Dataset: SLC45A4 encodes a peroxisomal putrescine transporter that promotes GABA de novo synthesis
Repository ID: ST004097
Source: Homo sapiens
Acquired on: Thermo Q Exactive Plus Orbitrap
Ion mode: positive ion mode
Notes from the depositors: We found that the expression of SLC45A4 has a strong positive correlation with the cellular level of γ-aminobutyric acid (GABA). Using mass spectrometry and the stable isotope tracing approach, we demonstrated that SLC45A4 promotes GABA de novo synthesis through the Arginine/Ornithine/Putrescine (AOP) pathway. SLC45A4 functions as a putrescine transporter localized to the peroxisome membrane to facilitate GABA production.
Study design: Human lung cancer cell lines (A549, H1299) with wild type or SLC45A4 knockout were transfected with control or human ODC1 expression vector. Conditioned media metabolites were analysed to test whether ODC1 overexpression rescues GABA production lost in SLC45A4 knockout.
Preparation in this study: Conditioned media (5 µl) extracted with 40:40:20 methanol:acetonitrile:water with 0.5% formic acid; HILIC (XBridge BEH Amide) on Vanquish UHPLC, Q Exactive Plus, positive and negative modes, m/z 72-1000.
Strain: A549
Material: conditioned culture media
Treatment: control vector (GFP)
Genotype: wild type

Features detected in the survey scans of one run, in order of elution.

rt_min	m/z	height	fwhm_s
5.69	144.928	1.3e5	12
5.69	167.118	3.9e4	2
5.70	189.988	1.1e5	6
5.70	100.087	8.0e4	40
5.70	227.944	5.9e4	5
5.71	121.088	6.5e4	13
5.71	278.954	5.4e4	7
5.71	153.200	4.7e4	11
5.72	144.048	1.5e5	9
5.72	243.918	7.6e4	5
5.72	117.067	5.2e4	5
5.72	124.097	4.1e4	28
5.73	214.925	7.8e4	11
5.73	289.068	4.6e4	8
5.73	266.109	4.4e4	7
5.74	614.939	8.8e4	17
5.74	176.008	8.7e4	7
5.74	122.965	6.4e4	10
5.74	118.075	6.3e4	11
5.74	405.203	4.2e4	4
5.74	122.925	2.1e5	7
5.74	353.079	1.7e5	11
5.74	335.106	1.6e5	18
5.74	267.107	1.5e5	10
5.74	365.157	1.4e5	10
5.74	277.084	1.0e5	8
5.74	635.856	1.0e5	10
5.74	305.100	1.0e5	11
5.74	255.063	8.8e4	11
5.74	379.137	6.2e4	12
5.74	453.210	5.5e4	10
5.74	278.108	5.3e4	8
5.74	224.908	4.7e4	9
5.74	279.102	4.2e4	11
5.74	205.143	4.0e4	17
5.74	303.121	3.9e4	5
5.74	146.221	3.9e4	11
5.74	258.878	3.8e4	3
5.74	593.845	3.8e4	7
5.75	237.979	2.0e5	10
5.75	191.982	1.9e5	5
5.75	315.084	1.7e5	10
5.75	196.952	1.6e5	9
5.75	236.915	1.3e5	5
5.75	289.141	1.1e5	10
5.75	162.899	1.0e5	9
5.75	202.969	8.4e4	9
5.75	409.184	8.4e4	11
5.75	401.175	7.9e4	12
5.75	220.941	7.2e4	6
5.75	258.074	6.9e4	12
5.75	296.928	5.7e4	10
5.75	349.126	5.4e4	10
5.75	117.068	4.6e4	5
5.75	316.920	4.4e4	3
5.75	377.209	4.3e4	6
5.75	138.919	9.8e4	8
5.75	145.134	4.1e4	30
5.76	294.929	1.8e5	7
5.76	139.915	1.4e5	10
5.76	202.926	1.3e5	8
5.76	187.037	5.6e4	9
5.76	393.152	4.9e4	7
5.76	245.234	4.3e4	11
5.76	300.964	4.3e4	10
5.76	157.046	4.1e4	6
5.76	347.183	4.0e4	6
5.76	261.074	2.1e5	11
5.76	291.084	1.4e5	11
5.76	240.882	1.1e5	7
5.76	257.090	7.1e4	10
5.76	382.113	6.2e4	9
5.76	409.271	5.8e4	13
5.76	276.832	4.7e4	6
5.76	285.953	4.5e4	9
5.76	205.147	3.9e4	3
5.77	232.811	9.1e4	8
5.77	216.868	6.5e4	8
5.77	203.886	5.5e4	6
5.77	301.116	5.1e4	10
5.77	196.853	4.8e4	9
5.77	298.814	4.5e4	5
5.77	275.089	4.4e4	10
5.77	140.936	4.0e4	4
5.78	112.896	1.6e5	9
5.78	234.082	8.7e4	10
5.78	312.902	8.0e4	8
5.78	81.988	5.2e4	12
5.78	147.171	4.5e4	11
5.78	167.929	4.1e4	7
5.78	142.134	4.0e4	25
5.79	232.842	4.1e4	6
5.79	146.109	3.9e4	11
5.79	278.955	6.0e4	5
5.79	158.040	5.7e4	9
5.79	319.115	5.4e4	12
5.80	216.837	5.4e4	10
5.80	293.100	4.8e4	10
5.80	213.942	2.1e5	12
5.80	247.058	1.3e5	14
5.80	114.893	4.8e4	8
5.80	123.100	4.5e4	10
5.81	193.012	9.4e4	15
5.82	205.047	4.1e4	6
5.82	278.955	4.4e4	2
5.83	244.034	4.2e4	8
5.83	415.969	4.1e4	3
5.84	249.073	9.4e4	23
5.84	470.910	4.4e4	2
5.84	221.007	8.3e4	14
5.84	193.996	5.9e4	8
5.84	316.995	4.3e4	6
5.84	263.146	3.9e4	3
5.85	126.991	9.5e4	7
5.85	236.018	5.8e4	8
5.85	100.051	5.7e4	69
5.85	121.040	4.9e4	38
5.85	267.144	4.2e4	3
5.85	454.936	4.2e4	2
5.85	202.144	3.8e4	3
5.85	273.073	2.1e5	8
5.85	196.023	1.2e5	5
5.85	252.171	1.1e5	18
5.85	219.039	4.3e4	5
5.85	337.000	4.3e4	2
5.85	375.030	4.1e4	4
5.85	117.091	3.9e4	2
5.86	300.047	1.0e5	8
5.86	146.118	5.1e4	38
5.86	244.191	4.0e4	2
5.86	230.140	3.9e4	6
5.87	203.032	9.8e4	9
5.87	348.157	8.3e4	9
5.87	267.181	4.0e4	2
5.87	145.097	3.9e4	33
5.87	591.072	1.3e5	3
5.87	222.113	6.0e4	13
5.87	242.029	5.7e4	7
5.87	204.220	4.9e4	14
5.88	553.117	2.0e5	4
5.88	575.098	1.6e5	3
5.88	265.177	1.4e5	38
5.88	228.196	4.9e4	5
5.88	301.041	1.2e5	7
5.88	559.124	1.1e5	4
5.88	78.119	7.9e4	26
5.88	270.148	7.7e4	8
5.88	119.086	6.6e4	12
5.88	218.034	5.8e4	34
5.88	82.053	5.1e4	9
5.88	226.017	5.1e4	5
5.88	210.097	4.9e4	29
5.88	595.932	4.8e4	3
5.88	813.195	4.6e4	3
5.88	555.113	4.2e4	2
5.89	147.162	1.9e5	27
5.89	237.091	1.0e5	7
5.89	74.061	7.1e4	48
5.89	158.165	5.4e4	19
5.89	117.030	5.3e4	49
5.89	276.036	5.2e4	1
5.89	226.165	4.9e4	10
5.89	205.143	4.9e4	8
5.89	156.102	4.5e4	2
5.89	239.225	1.3e5	6
5.89	113.108	1.2e5	53
5.89	238.991	1.1e5	3
5.89	89.116	7.6e4	51
5.89	177.143	7.1e4	28
5.89	375.098	6.5e4	6
5.89	201.026	5.8e4	4
5.89	755.253	5.7e4	4
5.89	384.263	5.3e4	5
5.89	237.144	5.1e4	3
5.89	606.369	4.4e4	3
5.89	198.149	4.2e4	4
5.89	294.206	4.1e4	11
5.90	552.910	2.0e5	26
5.90	258.065	1.1e5	6
5.90	141.113	9.7e4	39
5.90	75.100	7.5e4	40
5.90	300.159	7.0e4	7
5.90	518.317	6.3e4	4
5.90	176.997	1.5e5	42
5.90	145.097	6.5e4	11
5.90	256.133	6.1e4	5
5.90	235.118	5.6e4	12
5.90	101.060	5.3e4	3
5.90	282.118	5.0e4	2
5.90	208.133	4.1e4	9
5.90	395.182	3.9e4	1
5.90	267.144	3.9e4	2
5.91	284.163	1.1e5	7
5.91	490.270	8.8e4	8
5.91	134.118	6.6e4	42
5.91	98.072	6.5e4	57
5.91	159.970	6.1e4	47
5.91	120.102	4.4e4	6
5.91	158.067	4.1e4	2
5.91	281.055	2.1e5	6
